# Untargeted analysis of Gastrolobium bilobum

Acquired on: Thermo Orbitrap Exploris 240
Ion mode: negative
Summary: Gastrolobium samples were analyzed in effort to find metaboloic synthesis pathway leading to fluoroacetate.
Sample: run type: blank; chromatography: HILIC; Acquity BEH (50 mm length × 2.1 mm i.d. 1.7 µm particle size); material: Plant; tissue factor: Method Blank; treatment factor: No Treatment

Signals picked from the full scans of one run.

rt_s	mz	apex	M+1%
32	62.9854	3.1e4	-
32	185.9474	4.3e4	-
32	158.9755	3.1e4	-
32	145.0506	7.9e4	-
32	175.9244	2.8e4	-
32	102.9320	5.0e4	-
32	244.9758	3.0e4	-
32	197.8524	2.7e4	-
33	121.0394	3.9e4	-
33	219.8455	3.4e4	-
33	217.1193	3.1e4	-
33	98.9558	2.7e4	-
33	126.8810	2.6e4	-
33	227.0596	4.8e4	-
34	331.9325	3.8e4	-
34	98.9392	8.2e4	-
34	117.0194	3.8e4	-
34	236.8305	3.3e4	-
34	277.0669	2.7e4	-
34	119.9470	1.0e5	-
34	175.9418	3.7e4	-
34	140.9861	3.5e4	-
34	213.9371	2.6e4	-
34	146.9691	2.6e4	-
34	101.9809	3.5e4	-
34	100.9356	3.0e4	-
34	147.0187	2.7e4	-
35	84.9907	2.7e4	-
35	227.0562	4.8e4	-
35	158.8467	3.4e4	-
35	161.0455	3.0e4	-
35	290.8538	3.0e4	-
35	236.8305	2.9e4	-
35	96.0203	2.7e4	-
35	417.8546	3.2e4	-
35	217.1193	3.1e4	-
36	135.8948	2.7e4	-
36	80.9748	9.3e4	-
36	135.0425	3.0e4	-
36	376.8123	2.8e4	-
36	190.8586	2.8e4	-
36	142.9290	9.3e4	-
36	188.9496	4.1e4	-
36	147.9629	2.6e4	-
36	383.1896	7.5e4	-
36	158.9755	3.2e4	-
36	212.9109	4.8e4	-
36	129.0194	2.9e4	-
36	159.8869	2.7e4	-
37	171.9469	1.1e5	-
37	201.0769	3.3e4	-
37	312.1720	3.3e4	-
37	118.9242	9.4e4	-
37	449.1501	6.1e4	-
37	177.9031	9.4e4	-
37	161.0456	3.7e4	-
37	316.7391	3.2e4	-
37	121.0394	2.8e4	-
37	223.9086	6.6e4	-
37	277.1843	3.3e4	-
38	171.8315	1.2e5	-
38	66.0098	9.0e4	-
38	315.9382	2.9e4	-
38	190.8883	2.8e4	-
38	112.0152	3.0e4	-
38	158.9755	3.4e4	-
38	184.0325	2.9e4	-
38	262.9760	4.5e4	-
38	147.9270	3.6e4	-
38	394.8908	3.3e4	-
38	251.0204	3.2e4	-
39	236.8306	2.7e4	-
39	180.9731	6.6e4	-
39	126.8811	2.9e4	-
39	202.0730	5.0e4	-
39	219.9501	4.2e4	-
39	175.9418	2.9e4	-
39	326.1878	3.3e4	-
39	292.8963	2.6e4	-
39	273.8912	8.1e4	-
39	291.2001	3.7e4	-
40	121.9441	3.7e4	-
40	275.8797	3.7e4	-
40	189.9403	2.9e4	-
40	146.9275	2.8e4	-
40	104.9538	2.7e4	-
40	133.9918	6.8e4	-
40	80.9748	9.2e4	-
40	372.8083	3.3e4	-
40	209.9189	3.0e4	-
40	145.9417	3.0e4	-
41	236.9528	6.3e4	-
41	79.0176	4.5e4	-
41	263.8896	3.5e4	-
41	270.1711	2.9e4	-
41	96.0203	2.7e4	-
41	167.8367	1.9e5	-
41	280.9085	2.6e4	-
41	147.9470	3.1e4	-
41	190.8587	3.1e4	-
41	189.9211	2.9e4	-
41	162.9869	2.8e4	-
41	328.8105	3.2e4	-
41	199.0064	2.8e4	-
41	160.0378	2.6e4	-
41	147.0186	3.4e4	-
41	102.9568	7.5e4	-
41	212.8847	2.9e4	-
42	202.9290	4.1e4	-
42	384.1921	2.6e4	-
42	321.9037	3.5e4	-
42	362.7796	3.2e4	-
42	98.9557	2.8e4	-
42	217.1194	3.2e4	-
42	158.9755	3.6e4	-
42	143.9520	3.0e4	-
42	145.0507	2.8e4	-
42	332.8485	2.7e4	-
43	188.9497	3.4e4	-
43	168.8362	3.3e4	-
43	194.9058	2.1e5	-
43	135.0425	3.9e4	-
43	245.8750	3.2e4	-
43	190.8885	2.9e4	-
43	196.9471	2.7e4	-
43	178.9038	3.6e4	-
43	216.0876	3.0e4	-
43	234.0344	2.7e4	-
43	315.9382	2.7e4	-
43	208.9345	3.0e4	-
43	145.9497	2.8e4	-
43	112.0152	4.2e4	-
43	316.8746	3.4e4	-
44	222.0480	5.2e4	-
44	372.8082	3.2e4	-
44	117.0194	3.1e4	-
44	367.9064	2.9e4	-
44	168.8362	2.7e4	-
44	144.9918	3.5e4	-
44	120.0316	1.5e5	-
44	277.1843	3.3e4	-
44	158.8467	3.0e4	-
44	172.9579	2.7e4	-
44	145.9309	3.3e4	-
44	359.8671	3.2e4	-
45	299.9192	1.4e5	-
45	316.7391	4.7e4	-
45	291.8799	3.0e4	-
45	119.9470	1.1e5	-
45	226.9091	2.7e4	-
45	184.9843	4.2e4	-
45	235.9535	4.1e4	-
45	118.0159	3.1e4	-
45	219.8456	3.8e4	-
45	104.9538	2.8e4	-
45	291.1998	2.8e4	-
45	281.9501	2.8e4	-
46	173.0456	3.1e4	-
46	199.8050	3.7e4	-
46	315.9382	2.9e4	-
46	162.9868	2.6e4	-
46	82.0285	2.7e4	-
47	172.8306	2.9e4	-
47	417.8546	2.8e4	-
47	85.9465	2.6e4	-
47	275.8797	4.1e4	-
47	213.8793	1.6e5	-
47	412.1923	3.2e4	-
47	227.0588	4.3e4	-
47	104.9538	3.2e4	-
47	157.9313	3.7e4	-
47	158.9756	2.8e4	-
47	131.0350	4.3e4	-
47	356.1718	2.7e4	-
47	260.9164	2.7e4	-
48	68.9958	8.6e4	-
48	202.9289	2.9e4	-
48	290.8536	2.8e4	-
48	255.9269	5.1e4	-
48	412.1922	3.1e4	-
48	96.0203	2.7e4	-
48	173.8288	4.0e4	-
48	147.9270	4.0e4	-
48	248.0402	3.5e4	-
48	199.8506	2.9e4	-
48	199.8051	2.9e4	-
49	362.7796	2.9e4	-
49	219.8456	2.9e4	-
49	143.8652	2.9e4	-
49	384.1611	3.8e4	-
49	134.0472	5.6e4	-
49	112.0152	2.7e4	-
50	291.8798	2.8e4	-
50	212.8847	4.7e4	-
50	145.9417	2.6e4	-
50	449.1501	5.7e4	-
50	321.9036	3.3e4	-
50	168.8363	4.1e4	-
50	384.1921	2.9e4	-
50	227.0538	4.3e4	-
50	231.9166	3.7e4	-
50	234.0344	3.2e4	-
50	147.9271	3.7e4	-
50	165.8945	3.5e4	-
50	96.0203	3.3e4	-
50	121.0393	3.2e4	-
50	202.9289	2.6e4	-
51	376.8126	2.9e4	-
51	129.9364	2.0e5	-
51	203.0737	2.7e4	-
51	209.9189	3.4e4	-
51	158.9756	2.9e4	-
51	312.8363	3.0e4	-
51	408.8808	2.9e4	-
51	197.0429	6.4e4	-
51	245.8751	3.4e4	-
51	332.8489	3.1e4	-
52	326.1877	3.0e4	-
52	316.8746	2.8e4	-
52	363.9729	2.7e4	-
52	98.9558	2.7e4	-
52	140.9861	2.8e4	-
52	161.0456	3.0e4	-
52	231.9165	4.2e4	-
52	321.9037	3.2e4	-
52	159.8869	3.2e4	-
52	315.9383	2.7e4	-
52	247.9600	7.5e4	-
53	143.9521	3.2e4	-
53	197.8523	2.7e4	-
53	315.8933	4.4e4	-
53	131.0350	3.4e4	-
53	417.8550	3.3e4	-
53	63.9926	3.1e4	-
53	161.8846	3.0e4	-
53	316.7391	2.8e4	-
53	168.9894	5.6e4	-
53	187.0612	5.0e4	-
53	168.8362	3.2e4	-
53	147.0187	3.1e4	-
53	68.0016	1.3e5	-
54	147.9470	3.6e4	-
54	134.0346	2.7e4	-
54	146.9695	2.7e4	-
54	160.0378	3.5e4	-
54	249.9222	2.8e4	-
54	153.9001	2.7e4	-
54	188.9498	2.9e4	-
54	185.9112	3.0e4	-
54	96.0203	3.7e4	-
54	184.0324	2.6e4	-
54	367.9067	3.4e4	-
54	356.1720	3.2e4	-
55	172.8304	3.1e4	-
55	265.8773	3.1e4	-
55	163.9857	4.1e4	-
55	101.9809	3.5e4	-
55	408.8810	3.3e4	-
55	118.0160	2.8e4	-
56	277.1843	2.7e4	-
56	248.9604	6.4e4	-
56	147.9470	3.4e4	-
56	217.8801	2.7e4	-
56	355.1583	8.2e4	-
56	173.0455	2.7e4	-
56	412.1923	3.2e4	-
56	162.9868	2.9e4	-
56	145.9269	2.9e4	-
56	175.9418	2.8e4	-
56	417.8547	2.8e4	-
56	129.9758	1.7e5	-
56	121.0395	2.9e4	-
57	121.9441	4.2e4	-
57	251.0203	3.2e4	-
57	145.0507	4.0e4	-
57	264.9345	4.5e4	-
57	117.9287	3.7e4	-
57	263.8896	3.4e4	-
57	226.9093	3.5e4	-
57	236.8305	3.4e4	-
57	147.9471	3.3e4	-
57	340.8369	3.2e4	-
58	158.9755	2.9e4	-
58	356.1717	3.0e4	-
58	275.8797	2.9e4	-
58	206.9217	2.7e4	-
58	190.8884	2.6e4	-
58	342.8773	7.1e4	-
58	316.8746	4.3e4	-
58	198.8506	3.1e4	-
58	104.9538	2.7e4	-
58	321.9038	3.2e4	-
58	145.0394	3.1e4	-
58	185.9112	3.1e4	-
58	290.8539	2.9e4	-
58	300.9196	2.8e4	-
59	101.9809	3.2e4	-
59	367.9063	2.9e4	-
59	126.8810	2.8e4	-
59	202.0725	3.2e4	-
59	148.9702	4.2e4	-
59	227.0593	5.5e4	-
59	135.9710	3.1e4	-
59	147.9629	2.7e4	-
59	316.7392	3.3e4	-
60	112.0152	3.3e4	-
60	161.0455	3.3e4	-
60	82.0285	2.9e4	-
60	376.8127	2.9e4	-
60	145.9497	3.3e4	-
60	226.9093	2.9e4	-
60	229.0015	3.1e4	-
60	251.0205	2.9e4	-
60	135.0425	4.3e4	-
60	340.8368	3.0e4	-
61	118.0159	3.6e4	-
61	294.8308	2.9e4	-
61	312.8363	2.8e4	-
61	410.8648	3.5e4	-
61	130.9366	2.8e4	-
61	261.8923	4.5e4	-
61	171.9317	2.8e4	-
61	267.8482	2.7e4	-
61	160.0377	2.7e4	-
61	260.9162	2.7e4	-
61	75.0087	8.7e4	-
61	394.8908	3.8e4	-
61	224.8035	3.0e4	-
62	129.0193	3.9e4	-
62	202.9291	2.9e4	-
62	265.1480	4.0e4	-
62	186.9342	3.5e4	-
62	331.9326	3.5e4	-
62	215.7815	3.1e4	-
62	263.8898	2.9e4	-
62	175.9418	2.8e4	-
62	155.8657	2.7e4	-
62	219.8455	2.6e4	-
62	143.9521	2.6e4	-
62	57.9757	7.5e4	-
62	213.7839	4.3e4	-
62	173.0092	7.0e4	-
62	78.9189	4.0e4	-
62	135.9710	3.7e4	-
62	192.8405	3.1e4	-
62	339.2000	6.3e4	-
62	292.8963	2.7e4	-
62	305.0126	2.1e5	-
62	80.9169	4.1e4	-
62	165.8945	3.9e4	-
62	225.9781	3.7e4	-
62	233.8083	5.9e4	-
63	101.9338	1.0e5	-
63	255.0189	5.0e4	-
63	355.0095	4.5e4	-
63	96.0203	3.5e4	-
63	321.9036	3.3e4	-
63	147.0186	3.1e4	-
63	364.8723	2.7e4	-
63	98.9068	2.6e4	-
63	236.0048	8.9e4	-
63	236.8305	3.5e4	-
63	417.8546	3.0e4	-
63	376.8124	2.8e4	-
63	311.1687	2.2e5	25
63	206.7891	4.6e4	-
63	157.9314	3.5e4	-
63	326.8301	3.0e4	-
63	281.9501	2.9e4	-
63	180.8129	5.0e4	-
63	225.8974	3.2e4	-
63	219.0147	4.2e4	-
63	208.7864	4.0e4	-
63	213.0154	3.6e4	-
63	325.1843	1.8e5	24
63	326.9034	8.9e4	-
63	231.8105	6.6e4	-
63	99.0088	5.5e4	-
63	224.8035	3.0e4	-
64	297.1530	1.4e5	-
64	248.8872	5.5e4	-
64	176.8173	7.2e4	-
64	227.0558	5.4e4	-
64	204.7915	3.5e4	-
64	178.8152	1.1e5	-
64	115.0037	3.3e4	-
64	219.8456	3.1e4	-
64	82.0285	2.8e4	-
64	237.0252	6.6e4	-
64	291.8798	2.7e4	-
64	68.9958	8.9e4	-
64	199.0066	2.8e4	-
64	66.0098	9.3e4	-
64	291.2000	4.8e4	-
64	203.0881	3.2e4	-
64	173.0046	2.6e4	-
64	305.2157	3.3e4	-
65	187.8554	3.3e4	-
65	142.9818	3.6e4	-
65	172.8304	3.3e4	-
